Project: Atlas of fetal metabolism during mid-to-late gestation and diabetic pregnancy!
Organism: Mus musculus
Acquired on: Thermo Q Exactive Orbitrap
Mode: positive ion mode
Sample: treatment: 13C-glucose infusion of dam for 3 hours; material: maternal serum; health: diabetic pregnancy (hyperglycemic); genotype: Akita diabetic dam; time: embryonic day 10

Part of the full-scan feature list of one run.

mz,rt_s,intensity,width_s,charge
134.045,937,4.3e3,35,-
273.959,941,4.2e4,123,-
212.130,941,3.6e4,28,-
223.954,941,2.0e4,210,-
158.165,941,1.1e4,63,-
203.071,941,1.1e4,133,-
243.965,941,6.9e3,42,-
142.122,941,6.3e3,217,-
127.112,941,5.0e3,32,-
143.070,941,4.5e3,32,-
193.094,944,4.1e4,137,-
137.984,944,2.0e4,214,-
134.081,944,5.4e3,46,-
142.948,948,5.2e4,234,-
212.127,948,3.3e4,74,-
177.993,948,1.4e4,179,-
219.989,948,1.0e4,176,-
161.998,948,9.9e3,109,-
258.928,948,7.5e3,53,-
129.091,948,7.4e3,228,-
222.946,948,6.4e3,84,-
144.043,948,6.3e3,119,-
220.919,948,5.8e3,21,-
112.076,948,4.8e3,63,-
219.982,951,3.1e4,130,-
199.996,951,2.2e4,105,-
418.892,951,1.7e4,109,-
212.081,951,1.1e4,35,-
136.946,951,9.4e3,193,-
178.968,951,7.9e3,63,-
202.107,951,6.8e3,210,-
261.945,951,6.5e3,81,-
140.959,951,5.5e3,32,-
314.048,951,5.3e3,32,-
242.157,951,4.9e3,43,-
113.071,951,4.1e3,25,-
296.925,954,2.6e4,53,-
195.982,954,2.4e4,91,-
374.902,954,2.0e4,102,-
203.955,954,1.9e4,88,-
222.920,954,1.7e4,60,-
196.966,954,8.4e3,77,-
257.168,954,7.8e3,207,-
218.895,954,7.3e3,18,-
180.904,954,6.1e3,46,-
236.997,954,6.1e3,53,-
252.048,954,5.2e3,32,-
438.839,954,5.0e3,36,-
250.050,958,7.4e4,115,-
119.040,958,7.1e4,144,-
166.046,958,6.1e4,221,-
209.068,958,2.7e4,98,-
202.917,958,1.9e4,60,-
126.052,958,1.6e4,42,-
257.152,958,1.3e4,21,-
242.910,958,1.3e4,32,-
218.042,958,1.2e4,109,-
182.023,958,1.2e4,157,-
120.024,958,1.2e4,147,-
198.961,958,1.1e4,46,-
162.070,958,1.0e4,169,-
142.026,958,9.8e3,32,-
378.873,958,9.4e3,39,-
78.956,958,8.0e3,95,-
260.912,958,6.5e3,32,-
288.923,958,6.3e3,35,-
204.075,958,5.3e3,49,-
120.972,962,9.4e4,105,1
202.068,962,6.6e4,137,-
340.915,962,1.9e4,53,-
284.926,962,1.3e4,35,-
244.902,962,1.1e4,35,-
219.026,962,1.1e4,116,-
136.949,962,1.1e4,67,-
244.933,962,1.1e4,60,-
212.111,962,8.7e3,91,-
306.927,962,8.1e3,28,-
384.904,962,7.1e3,49,-
224.940,962,6.7e3,21,-
146.925,962,6.7e3,25,-
458.884,962,5.9e3,28,-
126.055,962,5.6e3,49,-
380.020,962,5.5e3,32,-
111.117,962,4.9e3,108,-
218.955,962,4.1e3,18,-
186.944,965,1.7e5,42,1
164.930,965,4.9e4,42,-
202.921,965,4.0e4,39,-
218.948,965,2.3e4,42,-
362.896,965,1.4e4,35,-
406.886,965,1.3e4,32,-
264.933,965,1.2e4,28,-
163.029,965,9.4e3,102,-
208.088,965,9.4e3,126,-
262.937,965,8.6e3,35,-
159.995,965,8.1e3,39,-
173.128,965,7.9e3,200,-
212.074,965,7.8e3,32,-
204.922,965,7.4e3,21,-
524.855,965,7.3e3,21,-
204.055,965,6.9e3,165,-
226.936,969,1.3e5,28,1
268.892,969,2.8e4,28,-
226.904,969,2.1e4,17,-
293.908,969,1.3e4,14,-
312.891,969,1.2e4,21,-
362.022,969,9.0e3,28,-
328.909,969,7.9e3,28,-
528.827,969,5.8e3,18,-
398.871,972,5.3e4,14,-
464.843,972,4.8e4,17,-
530.813,972,3.4e4,14,-
266.896,972,1.2e4,14,-
374.854,972,1.2e4,17,-
121.019,972,7.4e3,70,-
162.112,972,7.2e3,210,-
146.117,972,7.0e3,204,-
143.030,972,5.5e3,74,-
186.148,976,2.2e4,322,-
570.808,976,1.7e4,17,-
141.113,976,1.5e4,283,-
141.091,976,1.4e4,390,-
145.018,976,1.2e4,94,-
153.127,976,1.1e4,221,-
136.105,976,6.4e3,221,-
142.005,979,2.9e4,51,-
139.111,979,1.4e4,275,-
216.066,979,1.1e4,52,-
128.968,986,9.5e4,17,-
102.055,986,1.8e4,315,-
128.947,989,2.1e5,29,-
140.971,989,7.3e4,63,-
833.781,989,3.8e4,17,-
228.950,989,3.0e4,50,-
169.003,992,2.8e5,20,-
235.014,992,1.1e5,26,-
297.050,992,8.6e4,16,-
212.032,992,8.1e4,20,-
274.858,992,6.6e4,20,-
274.956,992,6.0e4,20,-
136.021,992,6.0e4,201,-
296.969,992,5.3e4,20,-
938.276,992,4.3e4,17,-
180.963,992,3.9e4,29,-
145.980,992,3.8e4,17,-
885.294,992,3.6e4,20,-
296.050,992,2.6e4,20,-
948.761,992,2.4e4,20,-
705.836,996,3.5e5,16,-
758.818,996,3.4e5,20,1
168.971,996,3.2e5,22,-
128.948,996,3.1e5,29,-
168.923,996,2.7e5,19,-
147.998,996,2.6e5,29,-
168.938,996,2.5e5,23,-
906.774,996,2.4e5,23,-
747.828,996,2.3e5,16,-
685.828,996,2.2e5,16,-
727.818,996,2.1e5,16,-
842.801,996,2.0e5,20,1
517.863,996,1.7e5,16,-
789.818,996,1.7e5,20,-
811.801,996,1.5e5,16,-
853.791,996,1.3e5,17,1
234.958,996,1.3e5,26,-
895.782,996,1.2e5,20,-
831.810,996,1.1e5,20,-
128.941,996,9.8e4,16,-
256.058,996,9.7e4,26,-
873.800,996,9.6e4,17,-
937.773,996,9.4e4,17,1
274.894,996,8.9e4,19,-
234.907,996,8.4e4,20,-
296.899,996,8.2e4,20,-
979.765,996,8.0e4,13,-
168.935,996,7.9e4,23,-
780.799,996,7.2e4,17,-
665.818,996,7.2e4,17,-
358.879,996,7.1e4,20,-
664.347,996,7.1e4,13,2
622.356,996,6.7e4,19,-
484.894,996,6.4e4,29,-
864.781,996,6.1e4,17,-
759.320,996,6.1e4,20,2
915.792,996,6.0e4,17,-
251.943,996,5.7e4,19,-
379.915,996,5.5e4,16,-
623.827,996,5.4e4,10,-
444.872,996,5.1e4,16,-
234.901,996,5.0e4,20,-
273.951,996,5.0e4,16,-
801.311,996,4.8e4,16,-
843.302,996,4.5e4,20,2
749.799,996,4.3e4,14,-
319.047,996,3.6e4,13,-
119.090,996,3.4e4,650,-
716.794,996,3.2e4,16,-
304.247,996,2.9e4,43,-
154.044,996,2.7e4,301,-
186.912,996,2.7e4,23,-
